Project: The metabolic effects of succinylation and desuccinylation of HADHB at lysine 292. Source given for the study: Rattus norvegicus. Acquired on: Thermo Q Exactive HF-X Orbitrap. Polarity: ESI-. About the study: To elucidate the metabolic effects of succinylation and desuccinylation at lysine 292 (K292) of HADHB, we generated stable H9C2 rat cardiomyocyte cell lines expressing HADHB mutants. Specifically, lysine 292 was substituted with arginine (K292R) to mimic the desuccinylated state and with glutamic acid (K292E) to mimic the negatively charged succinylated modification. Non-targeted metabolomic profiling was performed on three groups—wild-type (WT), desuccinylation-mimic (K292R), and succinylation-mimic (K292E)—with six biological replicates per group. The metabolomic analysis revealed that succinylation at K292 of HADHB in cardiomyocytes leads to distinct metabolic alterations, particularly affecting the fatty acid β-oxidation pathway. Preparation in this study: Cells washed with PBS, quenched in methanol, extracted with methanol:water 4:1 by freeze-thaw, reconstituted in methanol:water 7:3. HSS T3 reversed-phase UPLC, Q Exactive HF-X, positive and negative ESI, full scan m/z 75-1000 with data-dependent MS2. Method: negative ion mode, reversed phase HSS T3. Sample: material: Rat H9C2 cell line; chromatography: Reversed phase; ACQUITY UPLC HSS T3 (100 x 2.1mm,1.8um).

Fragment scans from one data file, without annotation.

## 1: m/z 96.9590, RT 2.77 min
78.9577 100
96.9589 25

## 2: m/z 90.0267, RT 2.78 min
90.0269 100
71.0125 29
87.0074 22
59.0128 11

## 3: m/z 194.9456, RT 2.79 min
96.9682 100
113.0196 40
78.9577 29
114.0260 27
89.0203 24
160.8415 23
112.0138 17
88.0474 15
88.0137 12
79.9561 9
89.0537 6
87.0406 5
176.9352 5
90.0264 5

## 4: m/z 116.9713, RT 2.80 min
99.9248 100
100.9254 5

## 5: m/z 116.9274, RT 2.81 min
116.9270 100
99.9248 14
100.9252 1

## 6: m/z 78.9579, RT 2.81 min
78.9577 100

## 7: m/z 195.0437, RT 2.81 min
96.9681 100
113.0195 38
78.9577 29
160.8413 29
114.0259 27
89.0203 25
112.0137 18
88.0473 14
79.9560 14
88.0136 13
195.0430 9
89.0538 6
176.9348 5
87.0405 5

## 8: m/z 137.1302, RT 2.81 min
137.1303 100
93.0339 44
108.0207 16
78.9578 10
123.0307 8
99.9249 3
109.0280 3
94.0281 3
94.0369 2
91.1245 1

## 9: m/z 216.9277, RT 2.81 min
96.9681 100
78.9577 51
59.0127 33
96.9589 20
174.9905 10
198.9159 5
188.0905 5
199.8498 4
116.9270 4
144.1015 3

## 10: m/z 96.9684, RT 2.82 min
78.9577 100
96.9681 20

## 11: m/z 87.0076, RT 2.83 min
87.0074 100
59.0127 5
85.0040 2

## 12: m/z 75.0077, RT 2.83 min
75.0075 100
72.9918 5
57.9925 1

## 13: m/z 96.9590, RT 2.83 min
78.9577 100
96.9589 27

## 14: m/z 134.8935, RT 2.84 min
92.0238 100
134.8928 91
107.0356 18
107.0482 7
99.9248 4
96.9683 4

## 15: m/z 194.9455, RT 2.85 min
96.9681 100
113.0196 41
160.8415 33
78.9577 31
114.0260 27
79.9560 26
89.0203 25
112.0138 18
88.0474 15
88.0137 13
89.0539 7
87.0405 5
176.9350 5
132.0473 5

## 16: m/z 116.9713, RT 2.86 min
99.9247 100
100.9251 5

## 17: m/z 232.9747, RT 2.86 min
59.0127 100
188.9855 6
96.9681 6
78.9577 4

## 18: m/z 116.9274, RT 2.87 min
116.9270 100
99.9248 15
100.9252 1

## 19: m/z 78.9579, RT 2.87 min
78.9577 100

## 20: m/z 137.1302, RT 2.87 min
137.1300 100
93.0337 78
108.0206 20
78.9577 12
99.9246 4
94.0369 3
109.0281 3
123.0317 3
94.0291 3

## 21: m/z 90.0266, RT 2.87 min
90.0269 100
71.0125 27
87.0075 23
59.0127 10

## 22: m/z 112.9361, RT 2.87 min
68.9944 100
112.9358 90
85.0284 15
79.9561 9
57.0337 4
69.0332 3

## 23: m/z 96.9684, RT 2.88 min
78.9577 100
96.9681 20

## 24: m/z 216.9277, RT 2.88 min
96.9681 100
78.9576 51
59.0127 36
96.9589 20
174.9924 10
199.8494 5
198.9185 4
188.0929 4
116.9268 3

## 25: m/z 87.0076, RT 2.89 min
87.0074 100
59.0127 4
81.8773 1

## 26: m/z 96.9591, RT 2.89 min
78.9577 100
96.9589 25

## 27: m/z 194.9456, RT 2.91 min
96.9681 100
113.0195 38
160.8413 36
78.9577 29
114.0259 25
89.0203 25
112.0138 17
79.9560 15
88.0473 15
88.0137 13
89.0537 6
87.0405 5
90.0263 4
176.9349 4

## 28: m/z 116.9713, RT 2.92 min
99.9247 100
100.9252 6

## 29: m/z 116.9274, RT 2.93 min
116.9270 100
99.9248 15
100.9244 1

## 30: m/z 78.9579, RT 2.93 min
78.9577 100

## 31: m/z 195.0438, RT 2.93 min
96.9682 100
160.8415 42
113.0197 42
78.9577 30
114.0260 28
89.0203 26
112.0138 18
88.0474 15
88.0137 13
79.9560 11
195.0434 10
89.0539 6
87.0406 5
176.9355 5

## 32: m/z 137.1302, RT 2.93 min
137.1303 100
93.0338 49
108.0207 21
78.9578 11
99.9249 4
94.0281 4
109.0284 4
94.0369 3
123.0320 2

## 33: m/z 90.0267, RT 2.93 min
90.0269 100
71.0125 31
87.0075 19
59.0127 13
72.9918 5

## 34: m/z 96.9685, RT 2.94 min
78.9577 100
96.9681 20

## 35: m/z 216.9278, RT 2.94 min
96.9681 100
78.9577 50
59.0127 37
96.9589 25
174.9903 11
199.8499 5
198.9159 4
116.9269 4

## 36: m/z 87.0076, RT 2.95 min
87.0074 100
59.0127 4
79.0746 2
52.9408 1

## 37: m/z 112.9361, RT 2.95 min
112.9357 100
68.9944 94
85.0284 16
79.9561 10
69.0333 4
57.0336 4

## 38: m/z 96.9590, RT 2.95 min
78.9577 100
96.9589 25

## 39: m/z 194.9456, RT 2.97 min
96.9681 100
160.8413 50
113.0195 38
78.9577 31
114.0259 26
89.0203 25
112.0137 18
88.0473 14
88.0136 13
89.0538 6
176.9348 5
87.0405 5
79.9560 4
90.0262 4

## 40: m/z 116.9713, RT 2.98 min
99.9247 100
100.9256 5

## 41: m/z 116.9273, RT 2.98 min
116.9270 100
99.9248 14
100.9253 1

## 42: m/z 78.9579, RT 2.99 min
78.9577 100

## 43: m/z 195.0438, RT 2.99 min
96.9681 100
160.8413 54
113.0195 38
78.9577 30
114.0259 28
89.0203 24
112.0137 17
88.0473 13
88.0136 12
195.0432 10
89.0538 6
87.0405 5
176.9345 5
79.9560 5

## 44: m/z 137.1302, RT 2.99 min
137.1303 100
93.0329 31
108.0208 18
78.9578 10
99.9247 4
109.0283 3
94.0291 3
123.0320 2
94.0369 2
91.0414 1

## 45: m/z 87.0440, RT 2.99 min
87.0441 100
59.0127 6

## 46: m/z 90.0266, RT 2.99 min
90.0269 100
71.0126 26
87.0075 19
59.0128 12
72.9918 5

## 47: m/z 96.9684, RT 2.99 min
78.9577 100
96.9681 20

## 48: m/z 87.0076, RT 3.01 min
87.0074 100
59.0127 5

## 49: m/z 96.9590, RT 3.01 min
78.9577 100
96.9589 25

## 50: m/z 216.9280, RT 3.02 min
96.9681 100
78.9578 51
59.0128 38
96.9589 17
174.9905 12
199.8499 5
198.9161 5
116.9271 4

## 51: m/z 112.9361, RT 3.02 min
68.9945 100
112.9358 93
85.0285 14
79.9561 11
57.0336 4

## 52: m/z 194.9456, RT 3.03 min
96.9681 100
160.8414 50
113.0196 36
78.9577 30
114.0260 25
89.0203 22
112.0138 17
88.0474 14
88.0137 12
89.0538 5
87.0405 5
176.9350 5
90.0262 4
158.9252 4

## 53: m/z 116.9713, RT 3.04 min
99.9247 100
100.9253 5

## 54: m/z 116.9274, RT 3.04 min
116.9270 100
99.9248 15
100.9254 1

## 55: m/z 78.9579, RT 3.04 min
78.9577 100

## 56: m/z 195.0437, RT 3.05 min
96.9681 100
160.8415 53
113.0196 40
78.9577 30
114.0260 27
89.0203 24
112.0138 17
88.0474 14
88.0137 12
195.0434 10
89.0537 6
87.0405 5
176.9354 5
90.0263 4

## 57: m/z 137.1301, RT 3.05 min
137.1303 100
93.0329 31
108.0208 17
78.9579 11
99.9247 4
109.0282 3
94.0289 3
94.0369 2
110.0234 2
123.0305 1

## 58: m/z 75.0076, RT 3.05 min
75.0075 100
72.9918 5
57.9924 1

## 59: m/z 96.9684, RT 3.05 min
78.9577 100
96.9681 20

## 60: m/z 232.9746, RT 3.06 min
59.0127 100
96.9681 6
188.9858 6
78.9578 4

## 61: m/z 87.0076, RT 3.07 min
87.0075 100
59.0127 6

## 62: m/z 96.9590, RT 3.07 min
78.9577 100
96.9589 25

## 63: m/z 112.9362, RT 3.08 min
68.9945 100
112.9358 84
85.0284 14
79.9561 9
57.0336 4
69.0332 3

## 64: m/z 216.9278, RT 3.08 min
96.9681 100
78.9577 53
59.0127 42
96.9589 19
174.9902 12
199.8497 6
198.9159 5
116.9268 4

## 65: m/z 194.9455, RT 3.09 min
96.9681 100
160.8413 54
113.0207 39
78.9577 31
114.0259 26
89.0202 25
112.0137 17
88.0473 16
88.0136 14
89.0538 6
87.0404 5
176.9349 5
90.0262 4
130.9917 4

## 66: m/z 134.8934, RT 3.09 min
134.8928 100
92.0238 96
107.0356 11
107.0484 7
99.9247 4
96.9683 3

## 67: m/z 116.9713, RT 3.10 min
99.9247 100
100.9251 5

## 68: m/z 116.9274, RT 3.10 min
116.9269 100
99.9247 14
100.9251 1

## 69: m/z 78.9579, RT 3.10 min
78.9577 100

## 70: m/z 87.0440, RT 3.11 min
87.0440 100
59.0127 1

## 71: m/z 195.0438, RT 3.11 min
96.9681 100
160.8413 62
113.0195 38
78.9577 30
114.0259 26
89.0203 25
112.0137 17
88.0473 15
88.0137 13
195.0433 9
89.0538 5
90.0263 5
176.9351 4
87.0406 4

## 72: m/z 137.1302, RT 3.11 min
137.1303 100
93.0339 29
108.0207 17
78.9578 10
99.9246 4
94.0291 3
109.0282 3
94.0369 1
91.1245 1

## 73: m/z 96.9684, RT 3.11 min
78.9577 100
96.9681 20

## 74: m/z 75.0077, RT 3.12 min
75.0075 100
72.9918 5
57.9925 1

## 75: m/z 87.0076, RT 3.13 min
87.0075 100
59.0127 6

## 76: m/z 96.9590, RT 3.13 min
78.9577 100
96.9589 25

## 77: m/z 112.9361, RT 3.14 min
68.9945 100
112.9358 83
85.0284 15
79.9561 9
57.0335 4
69.0333 3

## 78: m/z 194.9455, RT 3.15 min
96.9681 100
160.8413 60
113.0195 37
78.9577 31
114.0259 26
89.0203 23
112.0137 17
88.0474 14
88.0136 13
89.0538 6
176.9348 5
87.0405 5
90.0262 4
130.9918 4

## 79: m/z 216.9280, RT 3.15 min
96.9681 100
78.9576 55
59.0127 47
96.9589 19
174.9925 14
199.8494 6
198.9186 5
116.9269 5

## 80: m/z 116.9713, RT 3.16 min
99.9248 100
100.9253 5

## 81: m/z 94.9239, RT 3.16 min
94.9242 100
79.9560 17
67.0293 16
76.9693 9
68.0133 6
66.0337 4

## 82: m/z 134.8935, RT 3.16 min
134.8943 100
92.0247 96
107.0356 12
107.0484 8
99.9248 4
65.0134 4
96.9679 3

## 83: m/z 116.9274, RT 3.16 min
116.9270 100
99.9248 14
100.9254 1

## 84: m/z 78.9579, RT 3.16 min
78.9577 100

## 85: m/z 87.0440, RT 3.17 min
87.0441 100
59.0127 3

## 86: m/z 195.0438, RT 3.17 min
96.9680 100
160.8412 67
113.0207 39
78.9576 31
114.0258 26
89.0202 26
112.0136 17
88.0473 15
88.0136 13
195.0431 10
89.0538 6
176.9349 5
87.0413 5
90.0262 5

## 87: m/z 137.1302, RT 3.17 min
137.1303 100
93.0338 30
108.0207 18
78.9578 10
99.9248 4
109.0278 3
94.0281 3
94.0359 1
91.1245 1

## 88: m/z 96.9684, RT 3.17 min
78.9577 100
96.9681 21

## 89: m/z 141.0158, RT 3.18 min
59.0128 100

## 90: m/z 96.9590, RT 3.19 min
78.9577 100
96.9589 25

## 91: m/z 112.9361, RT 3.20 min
68.9944 100
112.9357 83
85.0284 16
79.9560 8
57.0335 5
